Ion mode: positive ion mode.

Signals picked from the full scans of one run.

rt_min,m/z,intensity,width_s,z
16.65,105.954,1.4e1,7,-
16.67,610.630,9.9e1,4,-
16.67,548.526,9.8e1,6,-
16.67,111.024,3.8e1,7,-
16.67,147.932,2.0e1,4,-
16.67,777.736,1.6e1,5,-
16.68,540.551,9.0e1,9,-
16.68,508.489,7.0e1,10,-
16.68,146.989,3.4e1,5,-
16.68,530.478,2.9e1,4,-
16.68,588.548,9.3e1,3,-
16.68,761.772,2.4e1,4,-
16.68,326.882,2.0e1,5,-
16.69,642.608,7.9e1,6,-
16.69,406.341,6.8e1,7,-
16.69,399.312,4.1e1,4,-
16.69,722.711,3.7e1,6,-
16.69,554.422,1.6e1,6,-
16.70,579.566,8.7e1,4,-
16.70,570.580,6.1e1,7,-
16.70,746.736,3.4e1,3,-
16.71,512.522,7.5e1,21,-
16.71,685.626,5.2e1,5,-
16.71,640.555,3.5e1,7,-
16.71,102.085,3.0e1,5,-
16.72,575.541,6.5e1,5,-
16.72,653.570,3.5e1,3,-
16.72,774.754,3.0e1,6,-
16.72,136.031,2.3e1,7,-
16.73,658.623,1.1e2,16,-
16.73,645.605,8.5e1,11,-
16.73,430.923,8.4e1,13,-
16.73,688.674,7.9e1,8,-
16.73,668.640,6.4e1,3,-
16.73,704.687,6.0e1,7,-
16.74,536.522,1.0e2,12,-
16.74,661.644,7.9e1,11,-
16.74,129.992,4.1e1,14,-
16.74,631.591,7.5e1,7,-
16.75,649.635,8.6e1,8,-
16.75,670.632,7.4e1,12,-
16.75,498.510,5.6e1,5,-
16.75,587.528,5.5e1,3,-
16.75,533.487,4.9e1,4,-
16.75,667.594,4.4e1,3,-
16.75,495.470,3.2e1,4,-
16.75,504.451,2.8e1,6,-
16.76,554.571,1.0e2,9,-
16.76,589.551,6.9e1,4,-
16.76,532.484,5.5e1,4,-
16.76,443.334,3.4e1,5,-
16.76,570.463,2.5e1,4,-
16.77,692.708,7.8e1,3,-
16.77,482.453,4.7e1,6,-
16.77,498.917,3.5e1,3,-
16.77,489.415,2.0e1,5,-
16.78,601.545,5.7e1,7,-
16.78,494.480,5.1e1,5,-
16.78,764.744,3.2e1,6,-
16.78,751.714,2.6e1,3,-
16.78,103.955,1.9e1,4,-
16.79,609.620,1.0e2,3,-
16.79,542.536,4.5e1,5,-
16.79,146.987,3.9e1,9,-
16.79,726.679,3.3e1,4,-
16.79,605.581,9.6e1,2,-
16.79,563.533,8.1e1,8,-
16.79,663.476,4.0e1,6,-
16.79,313.230,2.4e1,6,-
16.80,662.654,1.1e2,10,-
16.80,616.590,1.1e2,8,-
16.80,588.553,1.0e2,6,-
16.80,688.674,8.0e1,3,-
16.80,549.527,6.7e1,5,-
16.81,651.654,9.1e1,10,-
16.81,617.580,8.9e1,8,-
16.81,559.494,5.6e1,4,-
16.81,573.515,5.5e1,6,-
16.82,664.670,1.0e2,5,-
16.82,678.686,9.0e1,9,-
16.82,577.558,7.2e1,3,-
16.83,614.572,8.1e1,4,-
16.83,628.582,7.7e1,12,-
16.83,406.330,7.0e1,6,-
16.83,541.131,5.1e1,5,-
16.83,557.598,1.9e1,3,-
16.84,540.553,9.5e1,7,-
16.84,510.506,8.2e1,13,-
16.84,546.503,7.5e1,5,-
16.84,696.639,5.5e1,4,-
16.84,525.531,4.5e1,5,-
16.84,729.681,2.5e1,4,-
16.85,659.632,8.0e1,9,-
16.85,707.704,4.6e1,5,-
16.85,507.454,2.6e1,3,-
16.85,637.630,1.0e2,14,-
16.85,649.644,8.9e1,5,-
16.85,666.673,7.8e1,4,-
16.86,602.569,1.1e2,17,-
16.86,579.565,1.1e2,6,-
16.86,631.607,7.1e1,6,-
16.86,584.487,3.6e1,3,-
16.86,557.471,3.6e1,4,-
16.86,504.481,3.0e1,4,-
16.86,761.772,2.5e1,4,-
16.87,588.552,1.0e2,7,-
16.87,577.552,1.0e2,4,-
16.87,692.693,8.1e1,3,-
16.87,656.618,7.7e1,8,-
16.87,541.555,4.3e1,4,-
16.87,129.990,3.9e1,4,-
16.87,794.749,2.0e1,5,-
16.88,685.651,6.6e1,5,-
16.88,683.632,5.2e1,6,-
16.88,545.479,3.7e1,5,-
16.88,746.735,3.5e1,4,-
16.89,567.555,8.4e1,4,-
16.89,686.662,8.2e1,5,-
16.89,704.694,7.7e1,3,-
16.89,533.478,4.4e1,5,-
16.90,562.534,1.1e2,8,-
16.90,633.623,1.0e2,6,-
16.90,551.529,6.9e1,5,-
16.90,714.667,6.4e1,4,-
16.90,492.464,3.4e1,4,-
16.90,638.649,1.2e2,4,-
16.90,623.621,1.0e2,5,-
16.90,605.576,1.0e2,5,-
16.90,581.577,9.4e1,10,-
16.90,609.620,9.4e1,6,-
16.90,614.575,8.0e1,8,-
16.90,506.475,6.9e1,6,-
16.90,691.654,5.6e1,4,-
16.90,493.430,3.3e1,3,-
16.90,519.464,3.1e1,5,-
16.91,607.611,1.1e2,6,-
16.91,609.606,1.1e2,6,-
16.91,574.531,1.0e2,6,-
16.91,603.562,9.9e1,12,-
16.91,672.646,9.6e1,6,-
16.91,661.634,9.1e1,9,-
16.91,645.614,8.8e1,5,-
16.91,680.678,8.7e1,5,-
16.91,679.696,7.3e1,6,-
16.91,657.603,6.8e1,5,-
16.91,712.682,5.3e1,4,-
16.91,713.643,3.9e1,5,-
16.92,565.547,8.6e1,14,-
16.92,669.607,6.2e1,6,-
16.92,611.638,6.1e1,4,-
16.93,702.682,7.5e1,7,-
16.93,265.966,7.3e1,4,-
16.93,494.474,4.9e1,7,-
16.93,136.030,2.8e1,7,-
16.93,838.872,2.6e1,5,-
16.94,616.578,1.1e2,6,-
16.94,158.970,9.8e1,11,-
16.94,631.594,7.3e1,3,-
16.94,549.519,6.5e1,4,-
16.94,535.503,5.4e1,9,-
16.94,496.495,5.1e1,6,-
16.94,149.936,2.8e1,4,-
16.95,512.520,7.4e1,7,-
16.95,537.522,6.5e1,6,-
16.95,599.505,4.3e1,3,-
16.95,757.696,2.7e1,4,-
16.96,339.014,2.6e1,4,-
16.96,339.790,4.2e1,3,-
16.97,624.618,8.3e1,4,-
16.97,391.290,2.0e1,3,-
16.98,582.600,8.7e1,2,-
16.98,707.180,8.1e1,3,-
16.98,340.932,2.3e1,5,-
16.99,374.311,1.0e2,3,-
16.99,392.323,7.1e1,4,-
16.99,212.204,6.4e1,4,-
16.99,175.149,4.2e1,5,-
16.99,487.362,3.9e1,4,-
17.00,699.667,6.8e1,7,-
17.00,193.166,6.5e1,4,-
17.00,503.421,2.2e1,3,-
17.01,175.154,5.8e1,5,-
17.02,707.570,2.8e1,4,-
17.03,672.646,1.1e2,4,-
17.03,758.749,5.1e1,5,-
17.03,486.264,4.9e1,4,-
17.03,484.478,4.6e1,3,-
17.03,523.505,3.9e1,3,-
17.03,703.572,2.8e1,5,-
17.04,565.560,1.0e2,5,-
17.04,586.528,7.8e1,9,-
17.04,393.303,7.7e1,10,-
17.04,625.654,7.0e1,3,-
17.04,718.725,6.4e1,5,-
17.04,762.743,3.8e1,3,-
17.05,526.537,1.1e2,10,-
17.05,597.613,1.0e2,4,-
17.05,537.521,8.4e1,9,-
17.05,684.651,7.4e1,6,-
17.05,714.689,7.1e1,8,-
17.05,838.832,4.4e1,4,-
17.05,469.934,4.3e1,4,-
17.06,560.514,9.7e1,4,-
17.06,577.562,9.6e1,3,-
17.06,265.968,8.7e1,4,-
17.06,802.816,5.8e1,3,-
17.06,733.715,5.5e1,6,-
17.06,401.937,3.7e1,4,-
17.06,454.451,2.3e1,3,-
17.06,686.652,1.1e2,6,-
17.06,614.568,1.1e2,8,-
17.06,702.700,9.6e1,4,-
17.06,565.545,8.9e1,8,-
17.06,615.561,8.4e1,4,-
17.06,144.986,8.3e1,20,-
17.06,694.724,7.7e1,6,-
17.06,146.987,5.3e1,9,-
17.06,740.707,5.2e1,4,-
17.06,514.520,5.0e1,8,-
17.06,478.447,3.5e1,6,-
17.06,906.847,2.7e1,5,-
17.07,548.520,1.2e2,4,-
17.07,718.710,8.3e1,4,-
17.07,566.901,7.2e1,4,-
17.07,472.482,3.2e1,4,-
17.07,503.445,2.8e1,4,-
17.08,534.509,9.9e1,7,-
17.08,700.675,9.3e1,18,-
17.08,687.654,8.6e1,5,-
17.08,730.717,6.8e1,5,-
17.08,507.473,5.3e1,6,-
17.08,559.497,5.2e1,6,-
17.08,727.682,3.5e1,4,-
17.09,642.607,1.1e2,6,-
17.09,591.569,1.1e2,6,-
17.09,631.596,1.1e2,5,-
17.09,671.632,8.4e1,8,-
17.09,611.612,8.2e1,6,-
17.09,484.492,5.0e1,5,-
17.09,492.451,4.4e1,7,-
17.10,577.550,1.0e2,4,-
17.10,522.500,9.8e1,7,-
17.10,512.522,9.4e1,11,-
17.10,669.615,9.0e1,6,-
17.10,555.559,6.6e1,5,-
17.10,703.698,6.3e1,4,-
17.10,542.568,6.0e1,4,-
17.10,511.505,6.0e1,4,-
17.10,521.486,4.9e1,7,-
17.10,480.444,4.3e1,3,-
17.11,643.601,9.8e1,8,-
17.11,149.939,2.8e1,6,-
17.11,1000.800,2.7e1,3,-
17.11,456.463,2.2e1,3,-
17.12,265.972,1.1e2,5,-
17.12,510.501,9.8e1,4,-
17.12,704.698,9.6e1,4,-
17.12,569.585,7.1e1,4,-
17.13,722.713,8.0e1,5,-
17.13,639.655,7.2e1,5,-
17.14,690.682,1.1e2,3,-
17.14,534.500,1.0e2,5,-
17.14,103.956,3.1e1,7,-
17.15,692.701,1.1e2,4,-
17.15,510.510,9.6e1,7,-
17.15,777.542,7.1e1,6,-
17.15,519.465,4.7e1,8,-
17.15,452.423,2.7e1,5,-
17.16,603.567,1.1e2,10,-
17.16,673.644,1.0e2,4,-
17.16,546.504,8.9e1,10,-
17.16,753.447,7.7e1,3,-
17.16,770.853,7.1e1,3,-
17.16,713.673,5.2e1,5,-
17.16,760.749,5.2e1,5,-
17.16,480.458,4.6e1,3,-
17.16,762.772,4.4e1,7,-
17.16,605.907,3.3e1,7,-
17.16,741.696,3.3e1,5,-
17.17,670.630,1.1e2,6,-
17.17,679.671,9.4e1,6,-
17.17,441.311,7.5e1,6,-
17.17,487.355,6.7e1,4,-
17.17,482.482,6.5e1,6,-
17.17,722.755,5.2e1,4,-
17.17,719.696,5.1e1,7,-
17.17,511.492,6.1e1,4,-
17.18,627.575,6.9e1,5,-
17.18,530.845,2.6e1,5,-
17.19,586.545,8.9e1,6,-
17.19,525.517,8.2e1,8,-
17.19,544.500,5.3e1,6,-
17.20,551.535,9.6e1,15,-
17.20,716.693,9.1e1,7,-
17.20,599.552,8.0e1,5,-
17.20,523.498,6.5e1,5,-
17.20,504.451,4.8e1,3,-
17.20,385.296,3.3e1,3,-
17.21,591.577,1.1e2,4,-
17.21,399.327,9.6e1,5,-
17.21,677.664,8.9e1,5,-
17.21,553.562,8.7e1,3,-
17.21,705.682,7.6e1,4,-
17.21,466.438,4.5e1,8,-
17.21,490.443,4.0e1,4,-
17.22,617.565,1.0e2,8,-
17.22,563.537,9.9e1,13,-
17.22,572.514,8.3e1,11,-
17.22,136.028,2.9e1,5,-
17.23,522.509,1.2e2,10,-
17.23,702.678,1.0e2,6,-
17.23,699.643,9.2e1,4,-
17.23,727.692,5.2e1,4,-
17.23,647.616,1.2e2,4,-
17.23,671.605,7.2e1,5,-
17.23,712.667,7.0e1,9,-
17.23,500.512,4.6e1,3,-
17.23,103.958,2.5e1,4,-
17.23,502.412,2.3e1,5,-
17.24,600.548,1.0e2,18,-
17.24,567.572,1.0e2,4,-
17.24,734.752,8.7e1,3,-
17.24,399.320,8.6e1,5,-
17.24,701.669,7.3e1,5,-
17.24,514.543,4.8e1,5,-
17.24,401.946,4.4e1,8,-
17.25,575.535,1.1e2,7,-
17.25,656.622,1.1e2,4,-
17.25,589.541,1.0e2,6,-
17.25,546.496,9.4e1,6,-
17.25,496.492,9.0e1,20,-
17.26,704.708,1.1e2,7,-
17.26,613.582,8.5e1,3,-
17.26,687.653,8.2e1,5,-
17.27,770.826,9.9e1,3,-
17.27,487.373,8.4e1,8,-
17.27,693.682,7.9e1,5,-
17.27,702.889,6.2e1,3,-
17.27,468.463,4.9e1,4,-
17.27,543.464,4.1e1,10,-
17.28,577.550,1.1e2,4,-
17.28,668.640,9.7e1,5,-
17.28,443.337,8.3e1,12,-
17.28,413.273,7.4e1,6,-
17.28,583.595,7.1e1,3,-
17.28,129.987,3.9e1,6,-
17.28,466.426,3.7e1,6,-
17.28,1074.736,2.2e1,10,-
17.28,631.604,1.1e2,5,-
17.28,615.564,1.0e2,10,-
17.29,539.539,9.1e1,4,-
17.29,677.681,9.0e1,3,-
17.29,719.737,5.3e1,7,-
17.29,809.842,2.8e1,5,-
17.30,710.675,7.9e1,4,-
17.30,748.744,6.1e1,6,-
17.30,725.672,4.3e1,6,-
17.31,560.513,9.7e1,7,-
17.31,549.525,7.7e1,3,-
17.31,496.480,7.5e1,4,-
17.31,519.472,5.6e1,5,-
17.31,507.492,3.6e1,6,-
17.31,438.389,2.5e1,6,-
17.32,642.597,1.1e2,10,-
17.32,560.524,1.0e2,9,-
17.32,520.492,9.2e1,21,-
17.32,498.910,8.9e1,15,-
17.32,838.843,6.2e1,9,-
17.32,406.342,4.6e1,4,-
17.32,605.898,3.4e1,5,-
17.32,1006.759,2.7e1,6,-
17.33,561.513,8.2e1,7,-
17.33,705.686,6.3e1,3,-
17.34,675.659,1.2e2,10,-
17.34,362.933,1.1e2,21,-
17.34,522.502,1.1e2,8,-
17.34,537.513,8.4e1,2,-
17.34,542.564,7.9e1,5,-
17.34,518.467,5.4e1,8,-
17.34,393.307,3.3e1,6,-
17.34,770.721,3.1e1,5,-
17.34,603.553,1.1e2,6,-
17.34,625.625,9.9e1,6,-
17.34,714.675,9.2e1,7,-
17.34,758.748,6.2e1,9,-
17.34,732.724,6.1e1,4,-
17.34,723.661,5.7e1,5,-
17.34,488.391,4.3e1,4,-
17.35,549.510,9.3e1,3,-
17.35,665.672,9.2e1,5,-
17.35,129.993,5.6e1,6,-
17.35,626.546,5.3e1,5,-
17.35,784.735,4.0e1,3,-
17.35,490.434,3.6e1,4,-
17.35,339.355,3.1e1,6,-
17.36,686.659,1.1e2,11,-
17.36,680.672,1.1e2,5,-
17.36,698.662,8.9e1,4,-
17.36,144.988,8.9e1,5,-
17.36,508.487,8.3e1,4,-
